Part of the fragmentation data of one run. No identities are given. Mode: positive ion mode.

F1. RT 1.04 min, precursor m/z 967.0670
         m/z    Abund (%)
=========================
    922.0084          100
    923.0068           31
    920.3246           13
    924.0190           11
    441.5037           10
    649.2590            8
    532.8147            8
    582.9791            7
    211.0504            7
    855.8546            7
    926.3925            7
    633.6924            7
    781.6249            7
    551.8259            7
    852.8217            6
    715.8799            6
    777.0191            6
    810.9660            6
    289.0341            6
    473.0348            6
    663.9026            6
    795.8101            6
    832.7858            6
    927.4086            6
    581.8517            5
    596.8594            5
    525.0931            5
    921.8751            5

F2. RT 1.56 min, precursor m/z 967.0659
         m/z    Abund (%)
=========================
    922.0101          100
    923.0184           22
    921.1746           12
    598.9685           10
    722.9920           10
    922.1253           10
    782.5751           10
    192.0077            9
    298.1962            8
    678.6832            8
    763.9091            8
    869.8853            8
    957.9012            8
    918.1304            7
    921.9168            7
    436.8296            7
    802.5868            7
    831.4493            7
    508.7869            6
    924.0266            6
    513.7895            6
    745.8645            6
    684.6776            6
    668.9619            6
    273.0631            6
    910.0831            6
    866.3654            5
    945.7891            5

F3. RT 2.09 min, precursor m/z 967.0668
         m/z    Abund (%)
=========================
    922.0072          100
    923.0196           31
    924.0040           17
    372.1483           12
    922.1219           11
    921.1745           11
    728.3253           10
    919.5041           10
    928.1862           10
    783.9380           10
    459.9402            9
    803.0429            9
    576.9088            8
    715.1031            8
    227.8407            8
    578.9540            8
    778.6985            7
    490.9835            7
    586.1459            7
    839.7927            7
    660.7815            6
    818.8928            6
    915.7226            6
    415.0512            6
    927.2538            6
    937.3169            6
    893.0429            6
    589.1093            5

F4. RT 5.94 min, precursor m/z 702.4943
         m/z    Abund (%)
=========================
    288.2888          100
    289.2923           18
    290.2947           10
    286.2698            5
    437.1869            5
    303.2299            5
    287.7820            4
    376.7377            4
    137.0926            4
    131.1125            4
    135.0775            3
    323.2652            3
    355.0703            3
    354.2018            3
    390.7987            3
    314.2098            3
     88.0888            3
    285.1510            3
    317.2155            3
    438.1815            3
    311.1658            3
    182.1233            3
    592.9376            3
    649.3254            3
    142.9434            3
    502.7704            3
    538.1695            3
    561.4875            3

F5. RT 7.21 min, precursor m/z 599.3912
         m/z    Abund (%)
=========================
    341.3024          100
    301.1404           43
    321.2393           43
    321.1989           20
    319.2265           19
    305.2099           17
    429.3122           15
    155.0075           14
    322.2353           14
    340.1063           14
    324.1891           13
     85.8826           13
    184.0704           13
    319.1729           13
    125.1300           12
    305.1674           12
    341.2045           12
    166.0860           12
    317.2066           12
    538.2849           12
    151.1197           12
    307.2243           12
    342.3032           12
    382.9324           12
    219.0580           12
    297.1404           12
    291.1912           11
    519.3655           11

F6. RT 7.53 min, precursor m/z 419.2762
         m/z    Abund (%)
=========================
    419.2755          100
    142.0587           16
    224.0555           13
    293.1312            9
    141.0874            9
    365.1989            9
    171.1212            8
    264.2681            8
    229.0009            8
    251.0738            8
    141.0662            8
    319.0737            7
    292.2099            7
     83.0438            7
    125.0212            7
    163.1150            7
    112.0472            7
    342.2729            7
    277.0991            7
    121.0612            7
    223.0522            7
    364.2613            7
    314.8623            7
    373.2621            7
    159.0808            7
    184.0979            7
    265.8397            7
    108.0932            7

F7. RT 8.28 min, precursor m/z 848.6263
         m/z    Abund (%)
=========================
    184.0724          100
    204.0865           14
    661.6179           12
    477.3386            8
    186.0802            7
    447.3504            7
    562.4871            6
    341.2036            6
    485.2974            6
    317.2406            6
    265.1703            6
    310.1920            6
    381.2464            6
    807.9984            6
    845.7849            6
     61.9513            6
    104.1051            6
    285.2784            6
    846.7133            6
    479.2818            6
    604.5142            6
    133.0843            6
    366.1341            6
    437.2836            6
    219.1258            6
    265.1110            6
    389.1269            6
    126.0546            6

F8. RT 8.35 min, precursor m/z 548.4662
         m/z    Abund (%)
=========================
    270.2788          100
    548.4677           55
    219.1723           54
    546.4005           37
    119.0877           32
    271.2823           25
    545.4036           24
    133.0671           17
    157.0987           15
    348.1896           15
    135.0863           13
    215.1014           13
    434.3911           13
    263.1243           12
    125.0701           12
    121.0258           11
    336.8736           11
     95.0827           11
    351.2602           11
    138.0556           11
    394.3279           11
    221.1786           11
    233.0798           11
    278.1059           11
    291.1836           11
    445.1834           11
    149.0692           11
    294.1567           11

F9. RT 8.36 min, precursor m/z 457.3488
         m/z    Abund (%)
=========================
    457.3492          100
    325.3082           28
    184.0722           19
    326.3151           15
    196.1174           14
    210.1651           14
     95.0575           13
    144.0781           13
     96.0816           12
    156.1395           12
    303.2365           12
    108.0539           12
    129.9792           11
    188.0770           11
    352.3564           11
    228.1023           10
    325.2029           10
    103.1274           10
    189.0503           10
    426.3703           10
    229.1002           10
    343.2149           10
    351.0404           10
    455.3009           10
    370.3452            9
    371.3404            9
    455.5014            9
    139.0078            9

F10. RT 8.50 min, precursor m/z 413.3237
         m/z    Abund (%)
=========================
    413.3242          100
     95.0866           33
    135.1160           26
    118.0907           22
    248.7170           20
    107.0849           17
    119.0855           16
     65.0591           16
    133.1003           15
    321.1471           15
    264.2672           15
    127.1057           14
    343.3181           14
    393.2471           14
    207.1187           13
    124.0850           13
    169.0995           12
    219.1111           12
    241.0988           12
    321.2219           12
    137.1346           12
    364.2953           12
    140.9788           12
    184.0736           12
    189.0284           12
    151.0758           12
    198.1857           12
    105.0683           11

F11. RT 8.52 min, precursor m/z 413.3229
         m/z    Abund (%)
=========================
    413.3222          100
    264.2701           10
    274.7976            9
    193.1584            9
    209.1680            9
     81.0720            9
    184.0735            9
     83.0691            9
    265.2663            8
    132.0772            8
    119.0920            8
    149.0741            8
    207.0730            8
    347.3112            8
    268.3053            8
    303.2573            8
    124.9895            7
    184.1006            7
    101.0686            7
    201.0137            7
    196.0924            7
    371.9958            7
    113.0235            7
    164.9251            7
    175.1444            7
    161.1332            7
    299.1760            7
    291.1914            7

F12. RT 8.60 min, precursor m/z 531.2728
         m/z    Abund (%)
=========================
    119.0844          100
    120.0875           28
    184.0708           27
     86.0946           24
    439.8684           21
    282.2782           20
     99.0246           20
    101.0605           19
     91.0499           17
    287.2562           17
    158.0793           16
     97.0661           16
    377.2047           15
    261.2250           15
     82.0756           15
    103.0506           14
    137.0484           14
    133.0563           14
    183.2249           14
    233.1525           14
    321.2074           14
    107.0478           14
    233.1313           14
    447.2869           14
    521.5114           14
    105.0682           13
    139.0828           13
    265.1463           13

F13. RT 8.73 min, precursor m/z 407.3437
         m/z    Abund (%)
=========================
    407.3430          100
    184.0723           52
    264.2667           31
    405.2934           19
    359.2880           14
    361.2745            9
    149.0547            8
    124.0872            8
    107.0747            7
    249.1718            7
    312.2997            7
    356.1090            7
    156.1038            7
    186.0856            7
    405.3325            7
    133.0820            7
    351.1113            7
    132.1046            6
    185.0810            6
    242.0319            6
    377.7419            6
    100.0758            6
    109.9925            6
    182.0484            6
    265.2704            6
    323.2666            6
    145.0940            6
    185.0269            6

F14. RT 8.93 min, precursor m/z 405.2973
         m/z    Abund (%)
=========================
    120.0785          100
    184.0715           53
    403.3311           36
    121.0808           29
    135.0290           29
    161.1710           26
    149.0240           22
    235.1693           22
    149.1299           21
    136.0681           21
    121.1002           20
    361.2701           20
    405.3008           20
    386.3085           19
    289.1562           18
    329.2733           18
    249.2156           18
    107.0458           17
    120.0963           17
    264.2721           17
    109.1020           16
    389.3855           16
    137.0880           16
    236.0847           16
    238.2398           16
    161.1281           15
    220.2482           15
    251.1461           15

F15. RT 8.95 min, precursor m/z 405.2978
         m/z    Abund (%)
=========================
    184.0755          100
    195.0880           98
    201.2025           81
    240.0721           77
    190.1725           73
    182.0794           72
    150.9805           71
    121.0603           70
    125.0790           67
    227.1007           67
    359.3007           67
    140.0692           66
    263.2144           66
    279.1909           66
    123.1104           65
    265.2684           65
    347.2370           65
     95.0614           64
    170.0728           64
    285.2653           62
    288.0621           62
    205.1153           60
    305.2058           58
    350.3741           58
    257.0716           56
    155.1416           55
    160.1229           55
    272.2103           55

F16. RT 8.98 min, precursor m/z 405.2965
         m/z    Abund (%)
=========================
    405.3006          100
    184.0724           97
    403.3074           83
    264.2666           67
    265.2676           63
     95.1059           61
    125.0812           60
     95.0497           59
    360.2545           56
    221.1490           55
    337.1910           55
    241.1883           53
    139.1463           51
    164.1524           49
    177.1283           49
     98.9831           48
    124.9974           48
    182.0805           46
    319.2653           46
    124.0916           45
    126.0524           45
    126.0747           45
    151.1173           45
    163.1530           45
     86.0910           44
     95.0865           44
    345.3172           44
    277.2546           43

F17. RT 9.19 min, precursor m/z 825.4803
         m/z    Abund (%)
=========================
    305.9797          100
    184.0726           79
    825.4846           40
    306.9837           26
    104.1028           17
    146.9785           17
    569.2352           14
    528.4478           13
    349.9541           13
    439.3315           13
    125.0080           12
    723.5530           11
    725.5599           11
    822.6233           11
    823.6682           11
    204.0789           11
    650.6392           10
    708.4288           10
    290.0985           10
    407.8995           10
    441.2293           10
    627.1957           10
    406.3353           10
    293.1657           10
    263.1147           10
    366.1427           10
    639.4818           10
    205.0842            9

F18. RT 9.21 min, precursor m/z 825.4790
         m/z    Abund (%)
=========================
    184.0711          100
    305.9795           79
    825.4804           25
    306.9765           18
    766.5618           13
     86.0966           13
    666.4709           13
    104.1091           13
    281.0976           13
    725.5479           12
    103.1274           12
    204.0862           12
    207.0559           12
    303.9910           12
    599.5056           12
    635.4516           12
    431.3104           11
    707.5317           11
    247.2491           11
    537.3544           11
    177.0914           11
    186.0776           11
    703.5695           11
    370.9693           10
    599.4034           10
    644.5890           10
    511.6081           10
    649.4734           10

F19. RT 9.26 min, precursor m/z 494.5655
         m/z    Abund (%)
=========================
    494.5639          100
    113.0679           13
    121.0633           10
    459.8177            9
    332.3031            7
    209.0773            7
    109.1011            7
     83.0836            7
    141.1323            7
    134.0998            6
    118.0876            6
    202.1794            6
    405.2898            6
    343.7823            6
    125.1012            6
    254.2872            6
    179.0994            6
    170.0936            6
    111.0814            5
    226.2209            5
    257.2565            5
    268.3053            5
    157.0116            5
    441.7927            5
    447.3839            5
    289.2543            5
    184.0736            5
    116.0529            5

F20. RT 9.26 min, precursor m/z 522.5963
         m/z    Abund (%)
=========================
    522.5969          100
    264.2657           14
    184.0726           13
    381.3211           11
    223.2053            9
    393.2826            9
    270.2723            9
    270.3165            9
    347.1297            9
    117.1003            8
    140.0669            8
    407.3573            8
    485.3279            8
    221.1727            8
    305.2440            8
    322.1631            8
    425.2096            8
    259.0258            7
    165.1293            7
    242.1679            7
    241.1451            7
    279.2441            7
    149.0231            7
    137.0950            7
    167.0815            7
    349.2922            7
    392.3016            7
    114.0890            7

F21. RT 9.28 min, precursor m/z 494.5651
         m/z    Abund (%)
=========================
    494.5659          100
    242.2784            8
    101.0686            7
    177.1362            7
    148.0879            6
    492.2936            6
    423.3669            5
    111.0876            5
    133.1026            5
    184.0736            5
    123.1192            5
    144.0853            5
    256.2754            5
    166.1142            5
    307.2999            5
    246.1124            5
    283.1675            5
    131.0829            5
    203.1301            5
    124.9967            5
    145.0987            5
    436.4899            4
    132.0977            4
    234.0641            4
    492.3740            4
    133.8835            4
    310.3390            4
    166.0784            4

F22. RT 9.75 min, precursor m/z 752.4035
         m/z    Abund (%)
=========================
    184.0727          100
    621.3108           99
    132.1017           68
    509.1807           37
    622.3139           32
    241.1957           21
    131.1171           19
    453.1152           17
    510.1955           14
    137.0950           14
    130.0947           14
    127.0640           14
    101.0706           13
    412.9328           13
    136.0218           12
    185.0760           12
    226.1282           12
    565.2482           12
    337.2694           12
    433.1573           12
    186.0728           12
    378.0355           12
    419.4007           11
    557.3552           11
    618.4640           11
    135.1145           11
     97.0995           11
    334.7208           11

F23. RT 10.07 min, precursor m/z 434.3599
         m/z    Abund (%)
=========================
    432.1796          100
    210.9930           99
    124.0859           74
    434.3550           72
    389.3426           70
    192.1073           70
    375.3581           68
    135.1169           67
     91.0519           65
    178.9975           64
    233.1679           64
    313.2594           63
    392.2072           62
    107.0861           60
    373.3441           60
    193.1198           59
    347.3075           58
    109.1083           57
    255.9287           57
    151.0783           56
    264.2636           56
    333.2242           55
    370.1349           55
    127.1103           54
    281.2608           53
    404.2300           53
    220.1717           52
    104.1047           51

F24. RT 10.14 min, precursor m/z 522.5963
         m/z    Abund (%)
=========================
    522.5977          100
    270.3175            7
    254.2833            5
    184.0738            4
    283.2625            4
    268.2982            4
    397.3817            4
    124.0845            4
    282.3204            3
    519.4098            3
    123.0929            3
    271.3215            3
    125.1325            3
    136.0591            3
    239.1585            3
    482.3073            3
    275.1275            3
    297.2746            3
    205.1982            3
    177.1841            3
    352.9989            3
    412.3600            3
    200.2425            3
    436.4781            3
    286.3024            3
    441.7473            3
    173.0987            3
    520.5341            3

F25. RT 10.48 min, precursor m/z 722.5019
         m/z    Abund (%)
=========================
    685.4350          100
    551.3249           73
    663.4524           60
    607.3879           55
    552.3319           44
    608.3887           36
    184.0715           34
    495.2644           32
    496.2726           22
    664.4543           21
    686.4329           18
    185.0710           11
    553.3446           11
    578.5144            9
    411.3831            9
    609.3934            8
     95.0827            8
    496.3411            8
    440.2022            8
    219.1375            7
    447.3166            7
    189.0502            7
     98.9851            7
    183.9387            7
    720.5477            7
    286.3037            7
    131.0352            7
    377.2938            7

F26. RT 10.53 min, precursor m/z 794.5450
         m/z    Abund (%)
=========================
    663.4448          100
    607.3917           65
    551.3239           62
    664.4536           50
    132.1014           42
    184.0711           29
    609.3940           29
    495.2634           24
    130.1581           23
    608.3914           22
    553.3300           17
    204.0829           16
    665.4523           14
    607.5082           13
    608.4492           13
    184.9374           13
    131.1124           13
    205.1606           13
    592.3857           12
    184.1003           12
    239.2409           12
    395.3267           12
    399.2055           12
    610.4072           12
    130.0935           11
    790.6356           11
    552.3262           11
    116.0656           11

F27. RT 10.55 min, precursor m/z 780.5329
         m/z    Abund (%)
=========================
    184.0728          100
    663.4530           55
    607.3897           47
    551.3219           22
    608.3931           21
    185.0748           17
    664.4545           17
    552.3259           16
    495.2617           13
    666.4707           10
    103.1253            9
    355.0967            8
    661.6060            8
    124.9989            8
    367.1921            8
    116.1043            8
    496.2698            8
    665.4644            7
    186.0856            7
    115.0849            7
    725.5079            7
    118.9532            7
    607.9743            7
    713.4366            7
    118.0867            6
    552.4199            6
    722.5359            6
    582.0588            6

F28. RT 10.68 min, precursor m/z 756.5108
         m/z    Abund (%)
=========================
    607.3879          100
    184.0736           96
    663.4504           70
    664.4589           70
    551.3258           53
    495.2649           38
    552.3250           31
    608.3870           22
     98.1030           19
     97.0725           16
    541.7356           16
     98.0675           15
    205.1637           15
     67.9903           15
     95.0633           14
    265.2565           14
    497.2545           14
    607.4516           14
    117.0465           13
    175.1102           13
    111.0750           12
    457.2594           12
    609.3821           12
    665.4628           12
    264.2607           12
    753.6330           12
    252.2688           11
    666.4874           11

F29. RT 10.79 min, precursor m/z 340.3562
         m/z    Abund (%)
=========================
    340.3572          100
    109.0988           31
    296.2963           20
    187.1092           17
     97.0622           15
     95.0826           15
    111.0771           14
    237.1875           14
    130.1265           14
    295.1290           14
    221.0957           14
    178.0978           13
     88.0711           13
    207.2073           13
    116.1086           13
    270.2787           13
    171.1164           13
    184.0735           13
    297.2902           13
    151.0660           12
    183.0770           12
    155.0623           12
    338.3454           12
    151.1515           11
    179.1818           11
    199.0568           11
    188.1520           11
    119.0833           10

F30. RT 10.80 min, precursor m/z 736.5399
         m/z    Abund (%)
=========================
    184.0719          100
    663.4515           46
    736.5429           36
    608.4448           31
    607.3853           27
    664.4543           26
    333.0498           25
    185.0730           21
    193.1749           21
    587.5049           20
     98.9850           20
    124.0849           20
    697.4657           20
    115.1104           19
    333.3038           19
    599.2129           19
    597.4783           18
    135.1214           18
    732.6785           18
    186.0801           18
    503.4037           18
    286.3069           17
    515.4048           17
    547.1111           17
    590.5636           17
    208.1052           17
    305.2473           17
    642.5106           17

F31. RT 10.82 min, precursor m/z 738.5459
         m/z    Abund (%)
=========================
    738.5451          100
    607.3914           16
    663.4528           13
    551.3357           12
    735.4664           11
     82.0666           10
    552.3242           10
    736.5736           10
    244.2075            9
    495.2724            9
    566.5767            8
    184.0709            8
    219.1374            8
    664.4436            8
    127.0362            8
    371.9342            8
    207.1235            8
    283.2710            8
    299.0623            8
    553.3488            7
    664.5180            7
    735.5106            7
    609.0969            7
    736.4865            7
    383.2242            7
    601.5129            7
    663.5455            7
     97.0974            7

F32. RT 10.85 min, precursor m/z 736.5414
         m/z    Abund (%)
=========================
    184.0732          100
    691.4263           41
    663.4595           40
    734.5632           32
    551.3307           30
    616.5031           30
    586.1761           30
    122.0606           29
    307.2233           28
    733.5303           28
    384.1667           27
    608.4028           27
    580.0848           26
    263.2306           25
    324.1964           25
    592.5509           23
    576.5044           22
    200.1100           22
    595.4335           22
    169.1563           21
    489.2728           21
    607.3956           21
    609.4014           21
    185.0782           19
    415.0360           19
    394.3042           19
    459.3149           19
    461.7421           19

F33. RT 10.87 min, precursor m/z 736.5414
         m/z    Abund (%)
=========================
    184.0735          100
    663.4586           56
    120.9715           32
    676.9460           32
    177.1680           29
    348.3418           29
    391.3297           28
    577.5024           28
    185.0755           28
    607.3875           27
    732.4529           27
    473.3989           27
    233.1982           26
    207.9320           25
    277.2348           25
    383.1389           25
    571.3186           24
    495.2621           23
    254.0496           23
    597.4677           23
    206.1643           22
    599.5101           22
    733.5717           22
    734.5543           22
    124.0806           22
    291.2287           22
    664.4540           21
    552.3406           21

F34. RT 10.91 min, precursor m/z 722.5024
         m/z    Abund (%)
=========================
    685.4318          100
    551.3255           72
    663.4513           71
    607.3899           56
    495.2681           33
    664.4540           32
    608.3932           28
    686.4425           24
    552.3340           19
    553.3293           14
    265.2701           13
    496.2678           11
    266.2743           10
    665.4632            9
    507.5019            9
    363.8250            7
    722.5093            7
    418.1397            6
    264.2679            6
    609.4007            6
    505.9090            6
    519.4894            6
    184.0722            6
    277.2083            6
    548.7491            6
    605.5554            5
    700.5929            5
    606.5386            5

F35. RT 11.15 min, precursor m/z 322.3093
         m/z    Abund (%)
=========================
    322.3100          100
    110.0584           16
     84.0449           16
    128.0645           15
     83.0601           14
     97.0477           14
    107.0849           12
    156.0913           12
     90.0569           12
    240.1491           12
    251.1084           12
    188.1085           12
    149.0959           12
    109.0616           11
    150.0952           11
    293.1076           11
     97.0975           11
    292.0399           11
    176.0321           11
    125.9453           10
     96.0855           10
    191.1387           10
    227.1816           10
     98.0538           10
    124.0707           10
    192.1073           10
    125.0723           10
    234.1402           10

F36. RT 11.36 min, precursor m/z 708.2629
         m/z    Abund (%)
=========================
    667.2377          100
    669.2333           48
    668.2389           31
    670.2457           18
    184.0739           13
    651.2049           12
    708.2603           12
    653.1929           11
    685.2460            9
    692.2470            6
    652.2797            6
    668.7203            5
    261.2573            5
    279.1112            5
    663.4428            4
    629.2827            4
    607.3994            4
    671.2239            4
    333.0727            4
    279.2275            4
    672.2064            4
    686.2479            4
    657.3384            4
    198.8606            4
    663.5554            4
    603.2488            4
    259.1570            4
    671.6808            4

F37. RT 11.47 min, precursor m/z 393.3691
         m/z    Abund (%)
=========================
    228.2366          100
    284.2938           83
    150.0246           64
    151.1492           63
    136.1169           62
    251.1179           62
    138.0859           60
    267.1182           60
    333.2715           60
    221.2319           58
    101.0766           57
    275.2493           57
    133.1003           56
    149.0208           56
    308.2381           55
    144.1354           54
    165.1600           54
    285.3292           54
    177.1284           53
    179.1420           53
    391.3554           53
     90.9723           51
    102.0870           50
    147.1147           50
    109.0937           49
    125.0901           49
    137.0950           49
    256.2787           49

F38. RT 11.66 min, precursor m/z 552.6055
         m/z    Abund (%)
=========================
    550.5939          100
    254.2821           44
    282.3192           36
    284.2921           20
    298.3411           17
    271.3276           17
    551.0706           16
    536.5397           15
    283.3181           15
    405.3298           14
    223.0598           13
    512.8089           13
    281.0474           12
    283.2846           12
    400.3745           12
    267.1311           11
    270.2793           11
    308.2171           11
    380.4278           11
    107.0829           11
    147.1195           11
    231.1991           11
    259.2178           11
    282.2833           11
    110.1030           11
    141.1370           10
    166.0963           10
    352.4002           10

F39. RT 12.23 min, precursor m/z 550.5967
         m/z    Abund (%)
=========================
    264.2685          100
    550.5914           75
    252.2664           36
    492.5479           19
    534.5590           17
    268.2971           16
    282.3141           16
    296.3402           16
    285.2923           16
    493.5670           15
    492.3159           13
    284.2993           13
    277.1157           13
    221.1550           12
    503.3683           12
    326.3475           11
    504.3634           11
    505.4546           11
    128.1410           11
    226.2508           11
    394.1780           11
    401.1705           11
    174.1016           11
    270.2462           11
    282.2817           10
    494.5590           10
    256.2628           10
    465.5250           10

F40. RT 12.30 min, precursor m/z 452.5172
         m/z    Abund (%)
=========================
    452.5199          100
    230.2467           20
    130.1537           15
    362.1548           15
    357.2275           14
    109.0958           14
    235.2547           14
    249.2282           14
    229.2355           13
    367.2035           13
    103.0345           13
    101.0677           13
    214.2451           12
    171.0879           12
    367.2911           12
    181.0868           12
    212.2352           12
    212.0887           12
    228.2344           11
    296.2811           11
    352.3003           11
    271.3157           11
    450.3603           11
    192.1155           11
    233.1557           11
    239.1643           11
    142.1661           11
    201.1095           11

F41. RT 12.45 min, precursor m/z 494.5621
         m/z    Abund (%)
=========================
    494.5641          100
    255.2831           14
    408.4607           12
    268.2965           11
    381.3582           10
    450.3972            9
    478.4962            9
     67.0624            9
    478.5105            8
     85.1032            8
    123.0837            8
     97.0758            8
    240.2623            8
    464.5305            8
    316.1964            8
    130.1626            7
    256.3005            7
    478.5268            7
    130.0606            7
    418.7938            7
    342.2870            7
    476.4782            7
    142.1517            7
    149.8929            7
    201.1233            7
    270.3156            7
    319.3857            7
    348.3709            7

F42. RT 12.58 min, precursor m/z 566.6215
         m/z    Abund (%)
=========================
    564.5157          100
    264.2684           43
    564.6079           24
    566.6146           22
    282.3144           20
    114.8590           19
    442.4200           17
    280.3016           16
     99.0821           16
    510.5501           16
    167.1459           15
    254.2874           15
    300.2843           15
    506.5624           15
    284.2927           15
    305.3380           15
    362.3443           15
    270.2724           14
    494.5283           14
    549.3411           14
    243.2148           14
    338.3750           14
    398.3726           14
    464.5230           14
    487.4676           14
    131.1445           14
    252.1460           14
    265.2696           14

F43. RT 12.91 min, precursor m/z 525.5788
         m/z    Abund (%)
=========================
    523.5986          100
    522.5933           93
    525.5751           33
    282.3102           18
    270.3148           15
    507.5306           14
    271.2782           11
    506.5536           11
    283.1704           10
    101.0694           10
    286.3058           10
    180.1782            9
    264.2679            9
    301.1420            9
    254.2806            9
     97.0680            8
    306.3211            8
    489.4666            8
    479.3159            8
     87.0934            7
    192.1456            7
    490.5296            7
    149.1637            7
    257.2593            7
    287.3166            7
    299.3440            7
    395.3345            7
     81.0683            7

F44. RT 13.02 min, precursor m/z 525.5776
         m/z    Abund (%)
=========================
    522.5934          100
    523.5988           86
    525.5764           36
    282.3145           22
    268.2964           21
    506.5377           14
    270.3138           13
    226.2497           12
    266.2811           11
    254.2839           10
    271.3188            9
    271.2870            9
    272.2922            9
    506.5989            9
    101.0685            9
    492.5494            8
    283.2658            8
    265.2705            8
    249.1810            7
    270.2823            7
    508.5305            7
    172.1686            7
    521.5196            7
    464.5336            7
    273.2922            6
    284.2948            6
    243.2579            6
    181.1215            6

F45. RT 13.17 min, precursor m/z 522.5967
         m/z    Abund (%)
=========================
    522.5961          100
    264.2665           12
    265.2698            6
    270.3149            6
    101.0707            5
    113.0469            5
    185.0717            5
    242.2949            5
    436.2245            4
    248.0279            4
    270.0699            4
    475.3561            4
    487.4589            4
    408.3411            4
    143.0778            4
    177.0438            4
    211.1664            4
    125.0902            4
    130.1561            4
    243.2892            4
    219.1289            4
    462.3535            4
    184.0747            4
    446.3925            4
    459.1320            4
    393.9532            4
    381.3150            4
    197.1378            4

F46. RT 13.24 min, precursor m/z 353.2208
         m/z    Abund (%)
=========================
    230.1385          100
    148.0863           96
    231.1385           78
    124.0854           42
    254.1409           28
    213.1163           28
    149.0842           23
    107.0623           21
    106.0262           18
    190.0981           17
    179.1395           17
    184.0684           16
    134.1575           15
    152.0647           15
    265.2698           15
    319.2551           15
    138.8463           14
    264.2683           14
    312.1876           14
    336.1884           14
    191.9395           14
    332.0318           14
    166.0914           14
    229.1215           14
    305.0950           14
    172.0877           14
    214.0970           14
    271.1654           14

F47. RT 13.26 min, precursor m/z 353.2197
         m/z    Abund (%)
=========================
    230.1404          100
    148.0862           65
    254.1403           33
    231.1291           30
    124.0867           27
    254.1765           17
    255.1239           17
    124.9968           13
    108.0625           10
    189.1076           10
     86.0929            9
    268.0548            9
    274.1062            9
     93.0660            9
    190.1002            9
    109.0647            9
    215.8953            9
    131.0617            9
    137.0858            9
    219.1436            9
    157.0621            8
    166.0913            8
    251.0959            8
    150.0783            8
    174.0728            8
    175.0959            8
    147.9768            8
    214.0998            8

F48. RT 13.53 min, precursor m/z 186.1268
         m/z    Abund (%)
=========================
    116.9706          100
    118.9674           52
    124.0857           36
    117.9790           36
    126.9659           36
     98.9589           32
    100.9587           24
    129.9407           21
     84.9567           20
     98.0656           16
    113.9680           15
    107.0870           15
    168.9315           14
    118.0012           14
    120.9649           14
    162.9475           14
    108.0766           13
    129.9691           13
    104.0459           12
    117.9623           12
    128.9614           12
    158.0120           12
    170.0858           12
     59.9139           12
    107.0582           12
    145.1299           12
    140.0528           11
    141.9790           11

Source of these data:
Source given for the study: Pseudomonas aeruginosa group
Instrument: maXis
Material: sputum culture in artificial CF medium
Setting: pH 6
Title: WinCF pH Experiments
Keywords: cystic fibrosis
